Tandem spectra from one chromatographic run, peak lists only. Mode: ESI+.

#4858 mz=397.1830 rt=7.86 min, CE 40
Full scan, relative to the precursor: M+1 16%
(141.1578) 8; (177.9118) 7; (284.3399) 8
(301.7775) 9; (397.1829) 100

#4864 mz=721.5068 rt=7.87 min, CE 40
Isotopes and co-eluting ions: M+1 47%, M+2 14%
(59.0613) 100; (301.7835) 6

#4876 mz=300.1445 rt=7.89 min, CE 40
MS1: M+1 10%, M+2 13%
(89.0604) 4; (93.0581) 9; (106.0658) 45
(232.0922) 5; (300.1452) 100

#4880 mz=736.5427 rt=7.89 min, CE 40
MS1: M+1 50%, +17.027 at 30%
(57.0706) 3; (64.9787) 3; (74.0973) 100
(88.1126) 3; (98.0571) 3; (180.1478) 3
(301.7745) 4; (301.8065) 6; (475.5500) 3
(495.2633) 3

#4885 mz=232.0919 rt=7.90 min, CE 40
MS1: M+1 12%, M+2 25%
(53.8919) 6; (75.6004) 6; (91.1950) 6
(157.8480) 8; (158.2720) 8; (232.0924) 100

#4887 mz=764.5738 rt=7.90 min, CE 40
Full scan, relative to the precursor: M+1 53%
(60.0817) 8; (102.1283) 100

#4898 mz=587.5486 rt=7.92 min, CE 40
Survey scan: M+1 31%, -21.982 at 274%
(62.3247) 12; (67.0544) 13; (105.5114) 15
(118.5893) 13; (176.4229) 17; (204.4013) 13
(301.8004) 20; (587.5547) 100

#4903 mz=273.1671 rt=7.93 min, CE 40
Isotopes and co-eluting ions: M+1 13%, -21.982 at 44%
(102.1288) 8; (118.0407) 6; (142.8988) 6
(190.0206) 7; (223.1152) 7; (273.1673) 100

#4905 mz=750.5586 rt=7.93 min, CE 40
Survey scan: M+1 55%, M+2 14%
(88.1128) 100

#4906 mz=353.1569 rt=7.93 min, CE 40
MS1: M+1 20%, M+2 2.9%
(80.9481) 4; (100.0845) 3; (154.1221) 4
(171.1492) 4; (190.1499) 4; (219.0209) 3
(301.8068) 8; (319.2435) 3; (353.1574) 100

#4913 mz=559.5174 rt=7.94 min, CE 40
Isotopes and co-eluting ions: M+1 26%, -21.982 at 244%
(53.6245) 9; (57.3238) 9; (59.2063) 9
(100.6608) 10; (180.5064) 10; (247.7012) 12
(301.7998) 15; (559.5181) 100

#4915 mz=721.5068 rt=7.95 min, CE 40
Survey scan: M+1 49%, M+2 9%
(59.0613) 100; (301.7846) 3

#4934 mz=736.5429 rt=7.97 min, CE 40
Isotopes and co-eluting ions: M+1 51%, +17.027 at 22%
(74.0973) 100; (76.0772) 4; (135.1000) 3
(136.9374) 3; (187.9719) 4; (249.2454) 3
(301.7851) 9; (301.8217) 4; (327.0833) 5
(372.3682) 4; (495.8365) 4

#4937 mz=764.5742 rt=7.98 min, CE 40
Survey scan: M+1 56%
(60.0817) 9; (102.1283) 100

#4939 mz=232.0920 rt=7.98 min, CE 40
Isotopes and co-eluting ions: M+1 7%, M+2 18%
(53.6090) 7; (53.9147) 8; (74.7053) 8
(192.4344) 7; (232.0928) 100

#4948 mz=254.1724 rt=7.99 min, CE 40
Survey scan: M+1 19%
(68.4073) 11; (75.4190) 10; (98.9850) 18
(112.7238) 10; (119.8170) 10; (166.3960) 9
(194.1152) 100

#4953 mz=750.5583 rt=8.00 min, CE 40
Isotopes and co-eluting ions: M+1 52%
(88.1129) 100

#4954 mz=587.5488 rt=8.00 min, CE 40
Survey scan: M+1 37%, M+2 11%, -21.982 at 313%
(96.7027) 15; (587.5503) 100

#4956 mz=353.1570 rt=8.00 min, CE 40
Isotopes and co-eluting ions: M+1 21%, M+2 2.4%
(80.9485) 3; (97.0395) 3; (301.7798) 3
(324.8899) 3; (353.1576) 100

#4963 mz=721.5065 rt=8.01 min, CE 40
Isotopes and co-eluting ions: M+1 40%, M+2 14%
(59.0613) 100; (301.7850) 2

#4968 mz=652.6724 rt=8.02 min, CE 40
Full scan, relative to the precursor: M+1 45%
(59.0614) 7; (74.0055) 3; (87.9382) 3
(88.1128) 100

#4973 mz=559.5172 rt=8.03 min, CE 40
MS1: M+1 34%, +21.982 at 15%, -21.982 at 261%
(59.9330) 10; (81.7034) 10; (90.8257) 11
(221.6862) 11; (229.6723) 11; (301.7902) 16
(559.5179) 100

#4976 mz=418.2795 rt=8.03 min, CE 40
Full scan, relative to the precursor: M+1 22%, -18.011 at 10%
(52.0801) 11; (88.1128) 100; (141.1276) 11
(301.7984) 46; (372.8022) 12

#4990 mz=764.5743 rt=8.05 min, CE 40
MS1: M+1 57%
(60.0817) 9; (102.1283) 100

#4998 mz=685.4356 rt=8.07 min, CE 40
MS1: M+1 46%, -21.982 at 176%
(301.7767) 11; (301.8106) 10; (329.1249) 10
(462.4150) 9; (685.4349) 100

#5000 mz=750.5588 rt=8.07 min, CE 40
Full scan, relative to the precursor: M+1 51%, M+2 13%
(88.1128) 100

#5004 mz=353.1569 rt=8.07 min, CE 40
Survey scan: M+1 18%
(59.0389) 2; (80.9490) 4; (90.9224) 2
(154.1232) 3; (301.7962) 9; (353.1574) 100

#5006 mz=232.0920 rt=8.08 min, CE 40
(106.1367) 6; (121.9941) 7; (151.0898) 6
(232.0921) 100

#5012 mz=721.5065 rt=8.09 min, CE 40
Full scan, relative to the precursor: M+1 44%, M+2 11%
(59.0612) 100; (301.7811) 3

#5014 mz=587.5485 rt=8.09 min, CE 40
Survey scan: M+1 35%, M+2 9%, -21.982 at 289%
(118.9919) 12; (301.7648) 16; (301.7985) 39
(371.1079) 15; (455.7747) 16; (461.4467) 16
(587.5511) 100

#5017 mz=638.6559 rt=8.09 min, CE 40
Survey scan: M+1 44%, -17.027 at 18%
(60.0819) 7; (74.0976) 4; (102.1283) 100
(112.9093) 4; (154.1745) 4; (212.1558) 4
(230.2342) 4; (281.2946) 4; (282.2791) 15
(301.7864) 14; (310.3089) 5; (537.5363) 6

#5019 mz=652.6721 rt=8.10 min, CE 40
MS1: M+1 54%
(59.0615) 8; (85.1187) 4; (88.0843) 3
(88.1128) 100; (145.8767) 3; (301.7932) 7

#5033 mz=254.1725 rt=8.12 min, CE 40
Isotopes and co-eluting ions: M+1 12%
(50.0289) 8; (98.9851) 13; (194.1152) 100
(215.1561) 8; (254.1728) 23

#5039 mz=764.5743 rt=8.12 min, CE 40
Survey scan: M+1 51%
(60.0817) 9; (102.1284) 100

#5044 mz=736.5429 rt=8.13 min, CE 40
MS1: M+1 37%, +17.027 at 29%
(56.0038) 3; (74.0973) 100; (88.1131) 5
(301.7851) 6; (460.0853) 3; (542.2302) 3
(580.3875) 4; (607.3863) 4

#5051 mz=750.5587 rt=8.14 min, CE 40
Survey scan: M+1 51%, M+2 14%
(88.1128) 100

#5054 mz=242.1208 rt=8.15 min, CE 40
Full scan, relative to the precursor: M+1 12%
(106.0657) 53; (182.0636) 5; (196.0784) 6
(242.1211) 100

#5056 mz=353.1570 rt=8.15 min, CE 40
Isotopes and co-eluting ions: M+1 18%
(62.0216) 3; (74.0264) 3; (95.9232) 3
(189.2263) 3; (215.8589) 3; (301.7923) 9
(353.1576) 100

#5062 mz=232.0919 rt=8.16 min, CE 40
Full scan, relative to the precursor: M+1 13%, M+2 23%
(54.9925) 7; (86.9503) 7; (138.1558) 7
(232.0922) 100

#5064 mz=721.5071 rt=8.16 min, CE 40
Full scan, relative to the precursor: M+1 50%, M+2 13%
(59.0613) 100; (301.8037) 2

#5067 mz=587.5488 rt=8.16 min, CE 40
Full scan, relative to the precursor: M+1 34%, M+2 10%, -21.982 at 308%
(101.9259) 9; (301.7787) 13; (416.2523) 11
(422.2855) 11; (587.5508) 100

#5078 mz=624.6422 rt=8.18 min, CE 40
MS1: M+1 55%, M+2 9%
(51.9347) 4; (59.0614) 31; (88.1128) 100
(102.1276) 5; (234.7578) 5; (282.2807) 5
(301.7899) 6; (515.1260) 7

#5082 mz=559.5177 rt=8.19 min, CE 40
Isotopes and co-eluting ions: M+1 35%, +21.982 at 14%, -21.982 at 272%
(66.4485) 11; (301.7909) 29; (541.5276) 13
(559.5154) 100

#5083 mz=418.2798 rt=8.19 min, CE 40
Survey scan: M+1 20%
(57.5972) 10; (58.7638) 11; (60.2873) 11
(62.1235) 12; (64.6987) 12; (66.5172) 13
(74.4105) 12; (80.6104) 11; (88.1128) 100
(149.4352) 12; (301.8047) 17; (315.6453) 13

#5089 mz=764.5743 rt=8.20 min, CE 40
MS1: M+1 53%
(60.0816) 8; (102.1283) 100

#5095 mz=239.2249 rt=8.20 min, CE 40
(385.3990) 67; (437.6649) 72; (919.4957) 77
(957.0259) 86; (2516.9827) 100; (3007.2417) 99

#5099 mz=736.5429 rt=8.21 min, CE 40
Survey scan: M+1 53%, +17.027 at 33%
(74.0973) 100; (185.0586) 3; (295.8583) 4
(301.7969) 6; (569.8600) 4; (713.6852) 3

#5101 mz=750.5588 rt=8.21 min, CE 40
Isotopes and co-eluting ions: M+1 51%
(88.1128) 100

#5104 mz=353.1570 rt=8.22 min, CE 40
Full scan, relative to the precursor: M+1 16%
(62.9973) 3; (77.9202) 3; (154.1226) 4
(161.9640) 3; (163.8850) 3; (224.7979) 3
(301.8104) 5; (353.1573) 100

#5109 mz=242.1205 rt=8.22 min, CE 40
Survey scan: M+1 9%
(93.0579) 7; (106.0658) 64; (182.0647) 8
(242.1212) 100

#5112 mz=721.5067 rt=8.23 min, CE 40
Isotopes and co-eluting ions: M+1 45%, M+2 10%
(59.0613) 100; (301.7837) 5

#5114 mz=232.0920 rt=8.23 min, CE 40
(50.9508) 7; (67.0490) 7; (174.1288) 8
(232.0924) 100

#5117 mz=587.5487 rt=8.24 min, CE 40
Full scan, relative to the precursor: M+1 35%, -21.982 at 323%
(51.6674) 18; (55.8978) 16; (59.6052) 14
(63.6070) 14; (65.3383) 16; (69.7464) 18
(73.7213) 13; (75.1239) 19; (271.6407) 16
(301.7940) 24; (587.5513) 100

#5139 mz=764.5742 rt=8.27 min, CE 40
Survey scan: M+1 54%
(60.0817) 9; (102.1283) 100

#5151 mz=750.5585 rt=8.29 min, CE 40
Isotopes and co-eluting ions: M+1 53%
(88.1128) 100

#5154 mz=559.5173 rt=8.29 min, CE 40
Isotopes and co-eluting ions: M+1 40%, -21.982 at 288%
(100.8978) 11; (133.0764) 13; (301.7846) 15
(559.5167) 100

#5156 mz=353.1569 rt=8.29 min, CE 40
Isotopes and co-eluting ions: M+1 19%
(154.1234) 4; (171.1498) 6; (280.0426) 3
(297.9677) 3; (301.8008) 8; (353.1575) 100

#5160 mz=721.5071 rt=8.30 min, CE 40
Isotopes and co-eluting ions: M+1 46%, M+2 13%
(59.0613) 100; (301.7888) 4

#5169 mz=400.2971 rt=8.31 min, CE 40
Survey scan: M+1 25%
(61.8866) 7; (88.1129) 100; (102.1287) 15
(301.8000) 13

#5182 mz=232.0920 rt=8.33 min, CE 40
(64.9845) 7; (66.7549) 7; (74.6168) 8
(102.7204) 7; (103.6416) 7; (115.4994) 9
(124.7742) 7; (132.0844) 8; (232.0921) 100

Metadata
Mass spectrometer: Thermo Q Exactive HF hybrid Orbitrap
Sample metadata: run type: blank
Data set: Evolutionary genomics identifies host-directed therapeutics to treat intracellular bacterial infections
